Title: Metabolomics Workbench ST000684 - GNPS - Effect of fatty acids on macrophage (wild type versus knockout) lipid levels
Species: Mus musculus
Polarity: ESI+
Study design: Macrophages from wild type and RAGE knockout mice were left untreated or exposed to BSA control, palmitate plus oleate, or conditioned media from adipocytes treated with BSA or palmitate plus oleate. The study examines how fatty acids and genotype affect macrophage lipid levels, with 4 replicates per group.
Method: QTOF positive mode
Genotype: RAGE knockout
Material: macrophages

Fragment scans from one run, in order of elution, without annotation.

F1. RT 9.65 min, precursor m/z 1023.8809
59.0625(2)
184.0721(11)
739.6221(1)
741.6370(1)
745.6506(1)
767.6452(1)
1023.8825(100)

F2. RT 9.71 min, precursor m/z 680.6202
439.2052(3)
495.2671(15)
551.3299(19)
607.3948(23)
631.6434(2)
663.4542(98)
663.6739(3)
680.6210(100)

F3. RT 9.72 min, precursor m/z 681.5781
255.2102(15)
495.2701(8)
496.2678(15)
537.4567(3)
537.4782(4)
551.3411(2)
552.3358(16)
608.3950(27)
664.4589(100)
664.6572(2)
664.6887(4)

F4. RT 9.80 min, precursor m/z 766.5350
184.0735(2)
285.2435(2)
308.2939(2)
313.2694(2)
361.2734(14)
387.2882(6)
406.2715(3)
465.3974(1)
467.4073(14)
493.4243(27)
495.4400(47)
507.4466(4)
509.4541(4)
521.4549(56)
523.4716(15)
535.4683(2)
549.4871(22)
551.5113(1)
577.5191(7)
581.5422(4)
605.5500(2)
625.5176(6)
651.5330(5)
748.5259(1)
748.7653(1)
749.5027(4)
749.7306(2)
766.5395(100)

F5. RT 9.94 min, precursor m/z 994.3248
207.0298(2)
221.0832(12)
265.0196(1)
281.0487(1)
287.2366(2)
293.2253(1)
295.1019(11)
311.2345(3)
355.0644(1)
369.1222(11)
647.5068(1)
649.5193(40)
673.5102(4)
845.4916(1)
845.5721(2)
849.7365(1)
886.1685(1)
887.5892(1)
934.1617(2)
934.5414(2)
934.5944(3)
941.8773(2)
959.8474(2)
959.8731(2)
977.7257(2)
977.7773(9)
977.8326(2)
994.3280(100)

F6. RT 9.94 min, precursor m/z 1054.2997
184.0719(2)
207.0315(1)
221.0854(3)
266.9959(1)
281.0518(5)
295.1018(1)
341.0167(2)
355.0696(12)
369.1193(1)
415.0363(2)
429.0899(6)
503.1113(5)
577.1312(1)
1037.2499(1)
1037.2916(1)
1054.3026(100)

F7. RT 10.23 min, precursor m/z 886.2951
538.5018(2)
539.4717(1)
563.5004(2)
564.5048(2)
565.5120(1)
580.8279(3)
581.8375(49)
582.8395(5)
612.4948(1)
612.8932(2)
613.5115(2)
613.8940(22)
614.9098(2)
625.5192(1)
627.5294(2)
869.7606(2)
883.4585(2)
886.2973(100)

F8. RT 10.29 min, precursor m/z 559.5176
81.0704(1)
123.1152(3)
522.9755(5)
525.8794(3)
557.7216(1)
559.5187(100)

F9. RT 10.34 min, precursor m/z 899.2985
203.1786(6)
269.2279(6)
287.2361(12)
288.2368(4)
313.2681(15)
314.2664(7)
339.2896(4)
551.5023(45)
552.5045(53)
577.5191(59)
578.5215(94)
594.8472(3)
597.4857(6)
598.4935(10)
599.5007(16)
600.5070(24)
625.5189(55)
626.5223(100)
627.5341(5)
628.5389(9)
654.5534(5)
881.7626(6)
882.7631(75)
899.3085(17)

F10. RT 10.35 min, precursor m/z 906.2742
102.1272(1)
341.0245(1)
355.0715(1)
429.0869(2)
549.4846(2)
559.5094(2)
577.5189(2)
585.5148(1)
589.4558(1)
601.4866(2)
605.8313(1)
606.8079(1)
612.8878(2)
622.4845(2)
623.4810(1)
649.5110(4)
650.6490(2)
661.5538(1)
752.7364(5)
842.7892(2)
855.7994(6)
871.7481(1)
871.8479(3)
889.7613(3)
889.7939(1)
906.2667(100)

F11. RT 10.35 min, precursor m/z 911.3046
311.2438(2)
312.2411(1)
565.5148(16)
566.5229(18)
605.8381(2)
606.8457(22)
607.8548(26)
608.8609(14)
609.4908(2)
609.8668(9)
610.8720(13)
611.8573(4)
611.8826(8)
612.8909(5)
613.8912(2)
623.4982(3)
624.4952(2)
630.6345(2)
637.5102(2)
638.5338(1)
652.5317(2)
829.6916(2)
832.5091(3)
832.5468(2)
848.5828(2)
853.7276(14)
894.7625(5)
911.3109(100)

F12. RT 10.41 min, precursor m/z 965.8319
59.0641(2)
69.0465(2)
604.5473(1)
612.9004(1)
613.8915(1)
617.8860(2)
618.5671(1)
880.7441(15)
905.3158(1)
905.3348(1)
905.6934(1)
905.7495(4)
906.3269(31)
907.3271(1)
907.7674(4)
908.3503(3)
914.8440(1)
922.2919(1)
923.3059(1)
924.3010(2)
924.3475(1)
930.8092(1)
965.8185(100)

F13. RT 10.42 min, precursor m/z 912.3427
565.5225(3)
606.8467(9)
607.8551(85)
608.8613(100)
609.8674(94)
610.8738(77)
611.8799(54)
612.8865(34)
613.8911(15)
614.8945(2)
625.5185(2)
639.5331(2)
895.7798(3)
909.4021(2)

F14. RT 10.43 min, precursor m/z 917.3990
610.8978(4)
611.8799(28)
612.8849(100)
613.8907(77)
614.8970(24)
615.8985(2)
914.4179(4)

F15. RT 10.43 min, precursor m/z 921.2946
611.8806(1)
612.8854(1)
613.8918(3)
614.8975(9)
615.8989(15)
616.9023(13)
617.9049(1)
632.8550(1)
633.8571(1)
918.3672(1)
921.3036(100)

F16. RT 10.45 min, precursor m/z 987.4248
88.1131(13)
89.1173(1)
612.8837(1)
905.7625(3)
921.2867(1)
929.7353(1)
987.4227(100)

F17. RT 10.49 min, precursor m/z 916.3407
610.8726(5)
611.8791(49)
612.8862(47)
613.8915(20)
614.8903(3)
916.3391(100)

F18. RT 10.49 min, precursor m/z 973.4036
59.0633(4)
611.8694(5)
612.8858(8)
624.2986(3)
829.7454(6)
830.7304(15)
830.7564(3)
848.5494(14)
848.6010(3)
855.7176(5)
855.7636(6)
887.7603(5)
888.7413(4)
896.6368(5)
905.7319(4)
905.7658(6)
905.7786(3)
908.6356(4)
913.4960(8)
915.7988(8)
929.7653(3)
932.6726(5)
938.6924(5)
938.8553(4)
955.9344(4)
973.4020(100)

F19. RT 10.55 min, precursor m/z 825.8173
123.1168(1)
523.4724(2)
524.4765(3)
551.5035(14)
552.5071(24)
579.5338(1)
580.5386(3)
686.6814(1)
752.7283(5)
823.1738(1)
825.8099(100)

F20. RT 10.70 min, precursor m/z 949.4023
59.0623(1)
301.1361(1)
599.5367(1)
600.5353(1)
601.5328(1)
602.5485(1)
611.8728(1)
612.5265(1)
612.8860(17)
613.8888(9)
614.9099(1)
643.9346(3)
644.9432(30)
645.9512(18)
645.9990(1)
646.9491(2)
690.5474(1)
853.8367(1)
864.7493(1)
889.7567(1)
914.8874(1)
914.9140(1)
931.9128(1)
932.8151(1)
932.8469(1)
949.4016(100)

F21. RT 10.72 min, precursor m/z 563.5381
57.0726(2)
69.0693(1)
71.0873(1)
83.0877(1)
85.1021(1)
99.1176(1)
109.0999(1)
229.0965(2)
285.1664(25)
289.2853(1)
297.2848(1)
475.8979(1)
476.2968(1)
529.8801(2)
529.9030(1)
546.9019(2)
546.9625(1)
563.5375(100)

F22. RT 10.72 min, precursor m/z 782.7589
184.0716(61)
293.1774(4)
354.2097(4)
369.3453(7)
370.3541(8)
467.2486(4)
495.4306(5)
509.4972(62)
523.4666(9)
537.4896(18)
537.5264(48)
565.5854(11)
577.4963(5)
599.4971(13)
599.5271(4)
721.5576(6)
722.5333(14)
722.5838(8)
723.4602(4)
723.4997(8)
723.5286(4)
724.5137(10)
747.6326(4)
765.4689(7)
765.5041(6)
765.7288(14)
765.7597(9)
782.7666(100)

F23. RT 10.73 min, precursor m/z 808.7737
184.0742(7)
507.4827(3)
509.4919(16)
521.4637(2)
523.4773(7)
535.5030(100)
537.5255(62)
549.4880(20)
563.5397(55)
565.5652(6)
748.5591(3)
757.5887(5)
773.6250(6)
773.8054(4)
791.7131(3)
791.7522(12)
791.7898(3)
808.7823(83)

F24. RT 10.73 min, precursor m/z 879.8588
551.5028(9)
552.5026(17)
577.5175(50)
578.5220(91)
579.5331(44)
580.5382(84)
592.5338(2)
605.5489(35)
606.5536(100)
862.7911(4)

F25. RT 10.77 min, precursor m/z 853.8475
551.5031(11)
552.5058(19)
565.5183(1)
566.5209(2)
579.5339(15)
580.5372(27)
608.5668(1)
714.7090(1)
780.7585(4)
851.1132(1)
853.8350(100)

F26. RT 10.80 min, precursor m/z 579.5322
301.1411(100)
579.5348(20)

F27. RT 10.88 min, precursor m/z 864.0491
563.5401(29)
564.5394(63)
565.5508(2)
577.5100(11)
578.5227(20)
589.5551(43)
590.5589(100)
591.5292(2)
591.5628(5)
618.5829(3)
846.7986(20)

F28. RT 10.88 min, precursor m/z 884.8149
240.2685(2)
313.2726(3)
341.3017(7)
563.5407(3)
599.5004(46)
627.5325(100)
867.7858(2)
884.8133(83)

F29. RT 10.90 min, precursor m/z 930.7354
289.2533(5)
317.2832(3)
341.3042(4)
579.5352(17)
601.5240(8)
602.5255(2)
603.5469(4)
605.5450(3)
605.5677(2)
607.5635(34)
629.5507(88)
631.5629(15)
633.5792(7)
657.5810(22)
659.5974(4)
661.6196(2)
871.7766(24)
872.7752(100)
895.8083(5)
912.9023(4)
913.8151(16)
913.9706(3)
930.7384(32)

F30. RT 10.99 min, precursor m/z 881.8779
551.5046(3)
552.5067(6)
579.5351(56)
580.5388(100)
593.5509(6)
594.5543(13)
607.5668(21)
608.5703(47)
808.7897(6)

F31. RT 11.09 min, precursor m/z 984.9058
575.5017(1)
577.5186(2)
579.5385(1)
601.5210(5)
603.5345(3)
605.5466(1)
607.5679(2)
629.5544(1)
657.5764(1)
659.5893(1)
661.6095(1)
683.5964(8)
685.6124(11)
687.6275(6)
711.6258(3)
713.6426(2)
899.8085(11)
900.7916(1)
949.8547(1)
967.8720(8)
984.8948(100)

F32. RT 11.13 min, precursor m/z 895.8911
579.5346(29)
580.5387(51)
607.5665(50)
608.5702(100)

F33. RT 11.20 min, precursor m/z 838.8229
521.2519(2)
537.5186(18)
551.5068(8)
565.5549(100)
579.5370(5)
593.5922(11)
653.5506(41)
654.5474(4)
761.5031(12)
773.5519(9)
774.5522(2)
791.5447(8)
792.5656(3)
821.7994(13)
838.8210(96)

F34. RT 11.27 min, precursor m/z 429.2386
88.1140(4)
102.1282(4)
135.0796(2)
149.0983(2)
163.1097(8)
165.0900(32)
175.1127(2)
177.0839(2)
191.1076(4)
205.1175(7)
215.1443(1)
219.1380(3)
233.1615(4)
247.1663(2)
261.1817(2)
295.1932(2)
308.8698(1)
328.1859(1)
342.2194(1)
346.1891(2)
369.0282(2)
369.1380(2)
371.1515(2)
371.1773(3)
387.3150(2)
401.3300(3)
411.3555(2)
429.2341(100)

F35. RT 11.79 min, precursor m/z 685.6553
123.1166(2)
149.0223(1)
279.1591(1)
391.2843(3)
439.3787(1)
440.3821(1)
468.4116(1)
649.1173(2)
649.6219(1)
683.4844(1)
685.6610(100)

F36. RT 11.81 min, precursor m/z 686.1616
113.1323(2)
123.1161(2)
149.0228(21)
167.0342(5)
205.0858(6)
261.1491(2)
279.1583(25)
391.2848(73)
408.3096(3)
649.6238(1)
650.1284(2)
669.4434(2)
686.1639(100)

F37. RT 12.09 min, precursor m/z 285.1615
59.0642(3)
88.1137(11)
89.1159(3)
100.0383(3)
142.0864(15)
149.0244(3)
155.0307(95)
165.0040(24)
173.0412(12)
181.0142(52)
183.9545(4)
184.0983(6)
200.9651(3)
201.1256(13)
206.9369(4)
224.9751(6)
225.0004(5)
225.0510(13)
226.9963(100)
229.1034(58)
241.0755(3)
243.1293(9)
243.9824(3)
267.1693(3)
267.1898(3)
267.2211(5)
268.1250(6)
268.1609(4)

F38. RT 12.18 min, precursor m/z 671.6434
123.1162(2)
301.1401(1)
393.2974(4)
551.5058(2)
573.4872(3)
635.0997(2)
635.6047(2)
669.5012(1)
669.9993(1)
671.6443(100)

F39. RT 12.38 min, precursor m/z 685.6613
123.1158(1)
279.1628(1)
391.2842(2)
468.4093(1)
649.1138(3)
649.6124(2)
683.4805(1)
685.6592(100)
